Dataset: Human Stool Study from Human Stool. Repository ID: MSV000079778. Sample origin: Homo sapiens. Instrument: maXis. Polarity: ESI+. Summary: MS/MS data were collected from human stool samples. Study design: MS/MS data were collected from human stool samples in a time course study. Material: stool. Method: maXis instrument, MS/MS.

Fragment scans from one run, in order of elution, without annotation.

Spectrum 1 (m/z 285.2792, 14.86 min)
strong (>30%): 109.102 119.083 121.102 123.116 135.120 143.087 159.081 163.149 169.102 175.127 183.117 187.151 191.139 192.877 201.128 219.174 242.162 247.239

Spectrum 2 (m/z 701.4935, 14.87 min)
strong (>30%): 327.226 373.234
medium (5-30%): 328.233 329.234 371.164 371.251 374.234 438.290
weak (<5%): 65.047 90.978 322.205 351.250 371.290 375.241 380.754 400.257 438.800 496.326

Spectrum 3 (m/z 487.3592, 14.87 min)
strong (>30%): 487.363
medium (5-30%): 97.095 101.068 136.983 141.007 141.024 142.959 183.075 184.884 234.224 289.045 319.275 322.073 327.230 363.170 401.246 425.327 485.182

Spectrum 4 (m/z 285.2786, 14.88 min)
strong (>30%): 107.085 109.104 121.103 133.103 135.116 143.086 159.080 161.096 173.084 174.100 181.101 184.127 192.874 201.130 229.155 269.199 271.172 283.211

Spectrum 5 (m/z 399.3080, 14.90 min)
strong (>30%): 399.307
medium (5-30%): 131.086 170.995 171.081 185.101 190.999 205.019 215.113 233.073 273.148 309.173 310.276 316.981 341.187 355.218 356.204 373.700 397.333

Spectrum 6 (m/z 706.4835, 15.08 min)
strong (>30%): 117.092 467.306 706.485
medium (5-30%): 138.910 216.918 351.223 409.274 429.284 438.293 447.286 461.236 467.808 468.311 503.306 525.378 612.439 679.457 703.688

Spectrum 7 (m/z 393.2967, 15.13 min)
strong (>30%): 149.024 170.999
medium (5-30%): 116.983 141.029 143.066 150.026 172.964 174.985 177.006 179.109 183.983 184.982 185.007 189.002 213.021 313.162 329.886 331.170

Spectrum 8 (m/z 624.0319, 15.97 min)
strong (>30%): 622.028
medium (5-30%): 477.989 540.009 558.015
weak (<5%): 125.989 168.009 289.945 353.956 393.972 413.974 415.976 429.379 455.987 457.979 475.991 478.979 541.012 624.036

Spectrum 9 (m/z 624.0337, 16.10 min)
strong (>30%): 622.029
medium (5-30%): 393.972 477.988 540.007
weak (<5%): 232.924 247.933 289.952 290.927 309.955 331.957 351.960 413.979 415.970 455.982 457.988 475.991 541.011 558.015

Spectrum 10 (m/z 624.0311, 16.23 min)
strong (>30%): 622.030
medium (5-30%): 477.989 540.006 558.016
weak (<5%): 289.941 290.927 331.956 333.951 351.961 393.970 395.968 413.978 455.990 457.983 475.995 494.013 541.012 624.039

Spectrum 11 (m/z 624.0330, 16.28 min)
strong (>30%): 622.030
medium (5-30%): 393.970 477.988 540.005 558.017
weak (<5%): 274.933 289.944 331.953 333.955 413.980 415.970 434.967 455.987 457.984 475.999 476.985 542.018 624.035

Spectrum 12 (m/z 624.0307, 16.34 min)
strong (>30%): 622.030
medium (5-30%): 477.989 540.005 558.018
weak (<5%): 265.944 291.945 292.934 331.952 333.942 353.960 393.971 413.973 415.968 455.984 457.977 475.998 541.008 624.033

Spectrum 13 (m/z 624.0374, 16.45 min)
strong (>30%): 622.029
medium (5-30%): 477.989 540.006
weak (<5%): 267.945 274.935 289.943 331.955 333.954 353.962 373.973 393.973 413.977 415.974 455.991 475.995 541.010 558.017 624.036

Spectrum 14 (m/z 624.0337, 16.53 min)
strong (>30%): 622.030
medium (5-30%): 477.989 540.007
weak (<5%): 267.937 270.924 289.943 290.930 331.953 393.970 413.981 415.980 455.995 457.989 475.995 496.005 541.014 558.017 624.033

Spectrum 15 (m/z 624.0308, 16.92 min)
strong (>30%): 622.029
medium (5-30%): 477.991 540.005 558.015
weak (<5%): 206.973 287.949 331.949 351.966 393.968 395.961 413.978 415.976 416.959 455.986 458.990 475.993 520.002 624.034

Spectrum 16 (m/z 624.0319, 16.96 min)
strong (>30%): 622.030
medium (5-30%): 477.986 540.007
weak (<5%): 309.957 331.956 351.961 353.962 373.958 393.968 413.979 415.969 455.991 475.993 478.982 541.009 558.018 602.014 624.033

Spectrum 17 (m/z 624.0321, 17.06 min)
strong (>30%): 622.029
medium (5-30%): 393.971 477.989 540.005
weak (<5%): 168.003 245.939 287.955 331.955 333.954 351.960 413.972 415.978 455.988 475.994 541.012 558.011 559.023 624.028

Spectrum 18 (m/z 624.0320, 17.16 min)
strong (>30%): 622.029
medium (5-30%): 393.968 475.993 477.989 540.005 558.013
weak (<5%): 287.948 289.942 290.930 291.937 331.951 351.958 373.957 413.976 415.974 455.985 541.012 624.027

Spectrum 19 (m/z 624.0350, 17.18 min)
strong (>30%): 622.030
medium (5-30%): 415.973 477.990 540.007 558.018
weak (<5%): 274.928 287.952 289.944 329.959 331.956 351.961 371.961 393.971 413.978 455.988 475.992 541.010 624.034

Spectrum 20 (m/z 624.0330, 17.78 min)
strong (>30%): 622.030
medium (5-30%): 477.994 540.006 558.017
weak (<5%): 267.938 269.941 290.931 329.959 331.954 351.964 393.972 413.976 415.970 455.984 476.002 478.995 541.012 624.025

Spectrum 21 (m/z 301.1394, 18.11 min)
strong (>30%): 106.084 247.895 258.279 284.297
medium (5-30%): 97.064 98.979 102.098 106.895 125.022 128.962 141.070 173.105 197.134 239.890 251.914 252.129 258.126 301.143

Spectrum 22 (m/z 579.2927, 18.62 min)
strong (>30%): 301.141 302.143
medium (5-30%): 133.098 239.240 245.071 278.226 296.939 297.233 303.143 313.215 323.200 331.216 340.185 345.243 434.788 452.112 487.100 577.335

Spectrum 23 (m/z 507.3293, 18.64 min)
strong (>30%): 507.329
medium (5-30%): 109.095 142.062 171.056 175.112 187.146 216.059 233.158 237.078 243.121 252.877 279.205 323.258 326.210 341.176 460.152 505.367 505.431

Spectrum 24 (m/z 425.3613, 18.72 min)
strong (>30%): 425.360
medium (5-30%): 93.071 144.014 147.028 155.008 168.975 173.006 174.985 187.001 189.004 199.030 212.051 269.216 324.327 327.235 342.772 417.197 423.263

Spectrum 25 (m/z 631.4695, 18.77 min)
strong (>30%): 327.229 328.232
medium (5-30%): 125.080 161.077 174.985 233.198 297.248 301.131 305.241 316.748 321.243 327.281 329.242 333.212 335.131 347.189 402.294 431.123

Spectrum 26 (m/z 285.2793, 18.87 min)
strong (>30%): 143.084 145.100 159.082 159.116 183.118 201.124
medium (5-30%): 103.054 111.083 119.085 121.103 135.077 135.116 173.135 187.113 200.119 229.162 240.153 242.168

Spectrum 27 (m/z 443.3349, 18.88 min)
strong (>30%): 443.336
medium (5-30%): 193.030 210.105 213.164 325.277 327.224 358.199 359.212 385.255 441.310
weak (<5%): 160.974 256.144 282.229 304.241 315.183 428.173 429.169 439.413

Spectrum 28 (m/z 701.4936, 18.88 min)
strong (>30%): 327.227 373.235
medium (5-30%): 90.974 200.125 328.235 335.171 351.246 371.165 371.253 373.291 374.236 438.283 447.287 467.309 467.821 496.338 496.813 583.402

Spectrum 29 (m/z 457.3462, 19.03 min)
strong (>30%): 457.349
medium (5-30%): 133.951 138.058 139.114 146.907 149.052 154.007 184.884 238.101 258.030 302.804 314.174 317.219 327.227 401.303 432.160 455.296 455.306

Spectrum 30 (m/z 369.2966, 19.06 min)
strong (>30%): 369.294
medium (5-30%): 107.964 110.106 146.080 184.888 202.132 256.245 262.175 264.847 321.168 324.321 327.227 327.271 329.244 331.252 332.302 367.213 367.273

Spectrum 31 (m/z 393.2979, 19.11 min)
strong (>30%): 149.023
medium (5-30%): 110.976 134.093 138.933 142.997 145.012 150.025 173.012 174.993 181.052 185.012 199.023 209.082 227.067 255.088 313.160 331.175 349.188

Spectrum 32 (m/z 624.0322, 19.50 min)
strong (>30%): 622.029
medium (5-30%): 331.962 393.968 477.989 540.005 558.010
weak (<5%): 158.962 204.971 351.955 395.992 415.977 416.963 455.987 457.965 475.980 511.756 541.012 624.037
